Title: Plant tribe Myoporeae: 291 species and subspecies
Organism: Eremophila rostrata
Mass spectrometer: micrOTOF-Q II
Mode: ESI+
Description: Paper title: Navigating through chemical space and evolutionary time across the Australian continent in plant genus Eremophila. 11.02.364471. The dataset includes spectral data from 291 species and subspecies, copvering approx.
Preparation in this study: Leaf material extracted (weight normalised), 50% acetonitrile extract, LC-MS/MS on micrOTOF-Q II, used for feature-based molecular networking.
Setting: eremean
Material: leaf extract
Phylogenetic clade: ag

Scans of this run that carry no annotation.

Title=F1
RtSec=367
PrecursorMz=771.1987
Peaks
268.112 <4>,
279.119 <7>,
317.076 <12>,
493.094 <100>,
494.099 <17>,
495.107 <10>,
601.829 <5>
//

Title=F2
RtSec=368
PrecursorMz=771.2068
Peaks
317.060 <10>,
493.095 <100>,
493.378 <4>,
494.106 <20>,
494.197 <8>,
495.108 <6>,
628.300 <3>
//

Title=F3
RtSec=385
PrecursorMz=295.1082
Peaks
79.053 <18>,
81.066 <16>,
83.048 <16>,
91.053 <19>,
93.037 <13>,
93.070 <12>,
95.083 <12>,
97.028 <100>,
105.068 <30>,
117.067 <17>,
119.089 <19>,
121.065 <49>,
123.079 <22>,
131.087 <12>,
133.064 <13>,
135.081 <17>,
137.057 <11>,
139.042 <13>,
143.085 <11>,
146.071 <17>,
147.081 <13>,
149.059 <22>,
159.115 <13>,
163.078 <19>,
165.091 <14>,
169.103 <18>,
173.100 <18>,
185.092 <11>,
187.111 <29>,
197.097 <22>,
199.112 <14>,
201.088 <18>,
215.104 <19>,
225.086 <11>,
243.102 <17>,
261.111 <10>
//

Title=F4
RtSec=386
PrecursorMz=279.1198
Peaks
67.055 <17>,
69.035 <11>,
77.037 <15>,
81.070 <10>,
83.050 <31>,
91.055 <26>,
93.069 <61>,
95.052 <10>,
95.086 <20>,
97.029 <100>,
105.070 <30>,
111.044 <48>,
117.068 <13>,
119.084 <13>,
121.065 <92>,
122.068 <9>,
123.080 <22>,
128.064 <12>,
131.082 <17>,
135.080 <17>,
137.056 <10>,
139.039 <14>,
141.064 <11>,
145.064 <12>,
145.098 <26>,
147.080 <17>,
149.059 <30>,
154.075 <10>,
159.086 <9>,
159.117 <24>,
163.072 <15>,
169.100 <31>,
187.111 <18>,
197.097 <20>,
215.106 <22>,
225.089 <11>
//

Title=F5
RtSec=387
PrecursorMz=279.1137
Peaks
67.053 <20>,
69.034 <14>,
79.055 <11>,
81.069 <14>,
83.048 <41>,
91.053 <21>,
93.069 <54>,
94.074 <9>,
95.051 <12>,
95.087 <9>,
97.029 <100>,
105.070 <32>,
111.044 <53>,
111.079 <9>,
117.068 <10>,
121.064 <90>,
122.067 <15>,
123.079 <33>,
131.084 <13>,
135.082 <20>,
137.059 <12>,
139.039 <16>,
145.063 <9>,
145.101 <11>,
149.060 <20>,
154.082 <8>,
155.078 <8>,
159.081 <10>,
159.120 <15>,
169.101 <21>,
173.094 <14>,
177.088 <10>,
187.111 <24>,
197.094 <22>,
201.090 <11>,
215.107 <25>
//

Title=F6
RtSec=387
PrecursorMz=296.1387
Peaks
69.032 <10>,
81.069 <9>,
83.048 <29>,
91.053 <13>,
93.068 <33>,
95.050 <9>,
95.085 <12>,
97.028 <100>,
105.069 <28>,
107.083 <10>,
111.043 <51>,
121.064 <92>,
123.080 <15>,
131.087 <11>,
133.062 <12>,
135.079 <19>,
139.072 <11>,
146.071 <9>,
147.080 <10>,
149.060 <35>,
155.082 <12>,
159.078 <13>,
159.119 <11>,
163.076 <11>,
169.101 <13>,
173.096 <17>,
177.089 <9>,
182.069 <9>,
187.110 <32>,
197.098 <14>,
199.115 <9>,
215.106 <38>,
225.092 <13>,
233.120 <14>,
243.099 <17>,
261.113 <9>
//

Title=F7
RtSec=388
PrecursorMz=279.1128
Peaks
65.039 <9>,
67.053 <23>,
69.033 <13>,
77.040 <8>,
79.055 <9>,
81.072 <11>,
83.049 <34>,
91.054 <20>,
93.069 <42>,
95.048 <17>,
95.085 <22>,
97.028 <100>,
105.070 <24>,
107.086 <8>,
111.044 <55>,
117.069 <14>,
119.086 <11>,
121.065 <88>,
122.071 <8>,
123.080 <24>,
131.084 <13>,
135.082 <13>,
139.038 <17>,
139.073 <11>,
145.101 <14>,
147.079 <8>,
149.060 <22>,
154.075 <10>,
159.080 <14>,
159.115 <15>,
169.099 <19>,
173.095 <21>,
187.112 <18>,
197.096 <17>,
201.090 <8>,
215.106 <22>
//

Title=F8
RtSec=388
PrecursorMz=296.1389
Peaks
67.053 <18>,
69.034 <23>,
83.049 <27>,
91.052 <15>,
93.071 <32>,
95.047 <20>,
95.086 <18>,
97.028 <99>,
105.069 <32>,
107.087 <12>,
111.043 <51>,
119.084 <16>,
121.065 <100>,
123.080 <31>,
135.080 <12>,
139.037 <24>,
139.075 <24>,
145.064 <11>,
145.102 <11>,
147.080 <15>,
149.059 <42>,
151.075 <12>,
159.079 <24>,
159.118 <19>,
167.073 <14>,
169.102 <21>,
173.096 <28>,
187.111 <34>,
197.094 <17>,
201.088 <12>,
215.104 <50>,
216.111 <12>,
225.090 <11>,
233.114 <17>,
243.100 <20>,
261.111 <11>
//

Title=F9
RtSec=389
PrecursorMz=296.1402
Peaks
69.032 <20>,
83.048 <22>,
91.053 <14>,
93.069 <47>,
95.086 <28>,
97.028 <100>,
105.071 <36>,
107.086 <13>,
111.045 <40>,
111.080 <10>,
121.065 <84>,
123.081 <29>,
133.064 <10>,
135.078 <15>,
139.041 <11>,
139.074 <23>,
143.084 <12>,
145.104 <15>,
147.079 <15>,
149.059 <40>,
159.084 <11>,
159.116 <16>,
163.075 <12>,
165.090 <10>,
167.069 <14>,
169.098 <14>,
173.096 <23>,
177.090 <12>,
187.111 <47>,
197.094 <21>,
201.092 <11>,
215.106 <56>,
225.090 <15>,
233.120 <20>,
243.103 <13>,
261.113 <10>
//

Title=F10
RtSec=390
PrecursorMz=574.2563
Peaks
261.109 <5>,
279.122 <100>,
280.125 <19>,
296.147 <14>,
297.151 <3>
//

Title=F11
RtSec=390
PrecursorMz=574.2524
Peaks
261.109 <3>,
279.122 <100>,
280.123 <17>,
281.134 <2>,
296.149 <14>,
297.154 <2>
//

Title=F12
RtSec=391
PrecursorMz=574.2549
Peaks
261.115 <3>,
279.122 <100>,
280.124 <19>,
296.146 <12>
//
